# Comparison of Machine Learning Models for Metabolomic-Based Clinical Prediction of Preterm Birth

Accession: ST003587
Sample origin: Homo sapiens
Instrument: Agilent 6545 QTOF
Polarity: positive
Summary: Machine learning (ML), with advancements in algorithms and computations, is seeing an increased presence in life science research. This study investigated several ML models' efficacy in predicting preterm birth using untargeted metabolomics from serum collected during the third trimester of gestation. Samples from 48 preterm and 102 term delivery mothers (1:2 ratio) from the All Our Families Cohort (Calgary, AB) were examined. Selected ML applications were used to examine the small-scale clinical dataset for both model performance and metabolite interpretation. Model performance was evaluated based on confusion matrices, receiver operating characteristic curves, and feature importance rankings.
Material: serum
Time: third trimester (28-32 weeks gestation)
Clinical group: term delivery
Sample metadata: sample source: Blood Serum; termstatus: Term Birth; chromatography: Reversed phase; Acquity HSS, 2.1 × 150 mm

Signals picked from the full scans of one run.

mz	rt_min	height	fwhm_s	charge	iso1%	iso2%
437.226	3.40	4.5e2	6	-	-	-
120.081	3.41	2.7e3	4	-	-	-
323.100	3.41	6.5e2	3	-	-	-
202.086	3.41	5.9e2	2	-	-	-
233.090	3.41	4.7e2	3	-	-	-
239.148	3.42	2.2e3	3	-	-	-
358.182	3.42	7.9e2	3	-	-	-
256.174	3.42	7.0e2	3	-	-	-
107.541	3.42	1.1e3	3	-	-	-
139.052	3.42	9.4e2	3	-	-	-
180.063	3.42	8.6e2	6	-	-	-
117.091	3.43	5.8e2	2	-	-	-
219.054	3.43	1.8e3	4	-	-	-
569.291	3.43	1.7e3	4	1	30	-
111.044	3.43	1.2e3	3	-	-	-
223.144	3.43	1.1e3	4	-	-	-
87.028	3.43	8.5e2	3	-	-	-
133.051	3.43	7.7e2	3	-	-	-
126.091	3.43	7.1e2	3	-	-	-
89.060	3.43	6.6e2	3	-	-	-
181.072	3.44	1.8e3	4	-	-	-
144.102	3.44	1.6e3	4	-	-	-
173.018	3.44	1.4e3	3	-	-	-
167.001	3.44	8.8e2	4	-	-	-
104.517	3.44	6.5e2	4	-	-	-
205.044	3.44	5.8e2	4	-	-	-
216.594	3.44	5.8e2	9	-	-	-
285.149	3.44	5.4e2	3	-	-	-
117.102	3.44	1.2e3	4	-	-	-
73.065	3.44	8.0e2	3	-	-	-
548.378	3.44	7.8e2	9	-	-	-
115.076	3.44	5.2e2	9	-	-	-
241.155	3.45	1.6e3	4	-	-	-
346.173	3.45	9.2e2	6	-	-	-
503.283	3.45	5.3e2	2	-	-	-
373.191	3.45	1.1e3	16	-	-	-
693.367	3.45	9.5e2	3	-	-	-
656.362	3.45	5.4e2	3	-	-	-
674.371	3.45	5.1e2	3	-	-	-
441.331	3.46	2.9e3	3	1	21	-
462.220	3.46	6.0e2	13	-	-	-
168.049	3.46	5.4e2	5	-	-	-
257.099	3.46	2.8e3	5	-	-	-
200.128	3.46	1.4e3	4	-	-	-
91.054	3.46	7.4e2	3	-	-	-
142.539	3.46	7.1e2	5	-	-	-
406.194	3.46	7.0e2	3	-	-	-
239.142	3.46	7.0e2	2	-	-	-
531.277	3.46	5.0e2	12	-	-	-
243.045	3.46	4.8e2	3	-	-	-
494.245	3.46	4.8e2	6	-	-	-
651.222	3.46	4.8e2	2	-	-	-
130.065	3.47	2.7e3	4	1	14	-
143.072	3.47	2.2e3	3	-	-	-
249.061	3.47	1.9e3	4	-	-	-
379.183	3.47	1.8e3	3	1	19	-
302.147	3.47	1.7e3	3	-	-	-
270.095	3.47	1.6e3	4	-	-	-
117.057	3.47	1.3e3	4	-	-	-
142.065	3.47	1.2e3	4	-	-	-
289.049	3.47	1.1e3	4	-	-	-
635.324	3.47	8.8e2	3	-	-	-
827.450	3.47	6.1e2	3	1	47	-
350.206	3.47	5.2e2	20	-	-	-
275.109	3.48	2.8e3	4	-	-	-
160.076	3.48	1.3e3	3	-	-	-
335.091	3.48	9.6e2	4	-	-	-
479.254	3.48	8.0e2	6	-	-	-
447.133	3.48	5.9e2	3	-	-	-
115.054	3.48	8.9e2	3	-	-	-
420.210	3.48	6.9e2	4	-	-	-
222.173	3.48	4.5e2	4	-	-	-
431.225	3.49	2.6e3	3	-	-	-
256.115	3.49	7.5e2	9	-	-	-
515.283	3.49	2.2e3	3	1	22	-
321.150	3.49	1.1e3	6	-	-	-
208.101	3.49	5.4e2	3	-	-	-
576.312	3.49	4.8e2	8	-	-	-
401.215	3.49	4.7e2	4	-	-	-
401.706	3.50	5.9e2	3	-	-	-
464.235	3.50	1.7e3	5	1	22	-
161.065	3.50	1.3e3	3	-	-	-
277.650	3.50	9.5e2	3	2	46	-
289.125	3.51	2.4e3	4	1	12	-
197.128	3.51	1.1e3	7	-	-	-
200.091	3.51	1.1e3	5	-	-	-
297.093	3.51	9.2e2	4	-	-	-
299.112	3.51	7.8e2	7	-	-	-
283.173	3.51	6.9e2	3	-	-	-
554.292	3.51	1.5e3	4	1	32	-
172.052	3.52	2.0e3	3	-	-	-
794.475	3.52	5.1e2	7	-	-	-
321.096	3.52	4.6e2	4	-	-	-
84.959	3.53	2.8e3	173	-	-	-
185.114	3.53	2.8e3	3	-	-	-
193.084	3.53	2.5e3	5	-	-	-
174.050	3.53	6.3e2	3	-	-	-
236.128	3.53	2.2e3	3	-	-	-
281.112	3.53	9.9e2	4	-	-	-
237.159	3.54	1.7e3	3	-	-	-
